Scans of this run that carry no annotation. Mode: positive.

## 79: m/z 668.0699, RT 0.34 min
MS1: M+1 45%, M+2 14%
<mz_values>516.046 511.028 496.019 503.057 358.992 374.973 156.044 358.981 495.994 651.041 651.073 293.066 360.025 502.027</mz_values>
<intensity_values>100 46 44 44 35 35 26 26 26 26 26 18 18 18</intensity_values>

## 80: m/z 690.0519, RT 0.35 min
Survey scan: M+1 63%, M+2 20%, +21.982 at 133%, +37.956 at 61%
<mz_values>534.029</mz_values>
<intensity_values>100</intensity_values>

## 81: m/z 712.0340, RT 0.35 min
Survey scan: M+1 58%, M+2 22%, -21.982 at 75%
<mz_values>712.037 98.916</mz_values>
<intensity_values>100 50</intensity_values>

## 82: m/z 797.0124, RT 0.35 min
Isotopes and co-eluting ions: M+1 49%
<mz_values>107.960 712.059 712.011 712.078</mz_values>
<intensity_values>100 100 50 50</intensity_values>

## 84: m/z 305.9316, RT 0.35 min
<mz_values>88.022</mz_values>
<intensity_values>100</intensity_values>

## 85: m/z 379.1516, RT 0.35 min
<mz_values>267.022 323.091</mz_values>
<intensity_values>100 25</intensity_values>

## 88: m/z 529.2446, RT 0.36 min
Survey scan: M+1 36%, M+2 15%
<mz_values>529.253 529.234 529.182 529.276 529.347</mz_values>
<intensity_values>100 67 33 33 33</intensity_values>

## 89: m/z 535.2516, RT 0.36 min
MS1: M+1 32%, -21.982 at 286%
<mz_values>329.090</mz_values>
<intensity_values>100</intensity_values>

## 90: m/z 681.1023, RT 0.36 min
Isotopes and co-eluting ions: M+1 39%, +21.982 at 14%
<mz_values>681.111 516.085 625.401 664.107</mz_values>
<intensity_values>100 33 33 33</intensity_values>

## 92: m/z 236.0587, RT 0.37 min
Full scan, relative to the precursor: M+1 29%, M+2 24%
<mz_values>113.058 130.064</mz_values>
<intensity_values>100 100</intensity_values>

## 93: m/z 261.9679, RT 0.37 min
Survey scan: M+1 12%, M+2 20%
<mz_values>116.049 88.019 59.987</mz_values>
<intensity_values>100 53 26</intensity_values>

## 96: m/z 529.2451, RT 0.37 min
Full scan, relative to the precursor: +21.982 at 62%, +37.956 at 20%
<mz_values>529.230 529.259</mz_values>
<intensity_values>100 100</intensity_values>

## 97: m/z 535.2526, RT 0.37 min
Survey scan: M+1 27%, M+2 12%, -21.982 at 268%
<mz_values>535.254 329.090 329.069</mz_values>
<intensity_values>100 75 50</intensity_values>

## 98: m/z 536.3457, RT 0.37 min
<mz_values>281.053 415.034 147.067 326.967 330.092 341.009 435.260 503.092 221.084 329.095 491.279</mz_values>
<intensity_values>100 39 26 26 26 26 26 26 13 13 13</intensity_values>

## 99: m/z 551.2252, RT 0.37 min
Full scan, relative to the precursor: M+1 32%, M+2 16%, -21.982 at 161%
<mz_values>551.227 345.066</mz_values>
<intensity_values>100 33</intensity_values>

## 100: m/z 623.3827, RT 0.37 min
<mz_values>567.317 623.385</mz_values>
<intensity_values>100 100</intensity_values>

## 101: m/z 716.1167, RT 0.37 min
<mz_values>395.022 672.138</mz_values>
<intensity_values>100 100</intensity_values>

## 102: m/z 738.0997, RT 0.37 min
<mz_values>720.148</mz_values>
<intensity_values>100</intensity_values>

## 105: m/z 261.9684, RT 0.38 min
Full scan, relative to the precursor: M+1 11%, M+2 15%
<mz_values>88.019 116.048 59.988</mz_values>
<intensity_values>100 32 13</intensity_values>

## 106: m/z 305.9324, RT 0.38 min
<mz_values>225.982 88.019 116.046 194.002 225.963 225.992</mz_values>
<intensity_values>100 67 33 33 33 33</intensity_values>

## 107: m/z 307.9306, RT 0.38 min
<mz_values>308.257</mz_values>
<intensity_values>100</intensity_values>

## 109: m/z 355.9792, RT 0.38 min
<mz_values>107.086 208.957</mz_values>
<intensity_values>100 100</intensity_values>

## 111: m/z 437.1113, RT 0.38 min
<mz_values>355.144</mz_values>
<intensity_values>100</intensity_values>

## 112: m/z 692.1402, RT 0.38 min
<mz_values>692.128 692.188 692.095</mz_values>
<intensity_values>100 100 50</intensity_values>

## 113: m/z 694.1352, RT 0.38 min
<mz_values>373.046 578.152 578.176 691.925 691.955 692.006 692.025</mz_values>
<intensity_values>100 50 50 50 50 50 50</intensity_values>

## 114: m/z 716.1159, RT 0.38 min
<mz_values>716.122 672.112 468.076 503.303 672.131 694.152</mz_values>
<intensity_values>100 80 20 20 20 20</intensity_values>

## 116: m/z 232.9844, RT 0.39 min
<mz_values>162.093 161.085 133.087 134.088 134.094 147.062 72.041 91.055 100.074 105.061 132.071 160.068 160.092</mz_values>
<intensity_values>100 31 7 7 7 7 4 4 4 4 4 4 4</intensity_values>

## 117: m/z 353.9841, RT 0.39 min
<mz_values>206.963 274.102 116.058 172.979 261.028 274.085 59.046 88.025 144.949 172.985 173.982 261.012</mz_values>
<intensity_values>100 100 67 67 67 67 33 33 33 33 33 33</intensity_values>

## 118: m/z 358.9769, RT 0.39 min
<mz_values>88.018 116.054 59.985 314.084</mz_values>
<intensity_values>100 100 50 50</intensity_values>

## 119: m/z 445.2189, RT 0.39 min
<mz_values>202.962 220.967 341.019 73.042 147.062 147.072 324.980 123.006 149.055 220.986 333.104 341.042</mz_values>
<intensity_values>100 100 100 50 50 50 50 25 25 25 25 25</intensity_values>

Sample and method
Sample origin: Homo sapiens
MS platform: ABI Sciex 6600 TripleTOF
This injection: material: Cultured cells; genotype: wild type; strain: PLC/PRF/5 (PLC) hepatocellular carcinoma cell line; chromatography: HILIC; ACQUITY UPLC BEH Amide (100 x 2.1mm,1.7um)
Data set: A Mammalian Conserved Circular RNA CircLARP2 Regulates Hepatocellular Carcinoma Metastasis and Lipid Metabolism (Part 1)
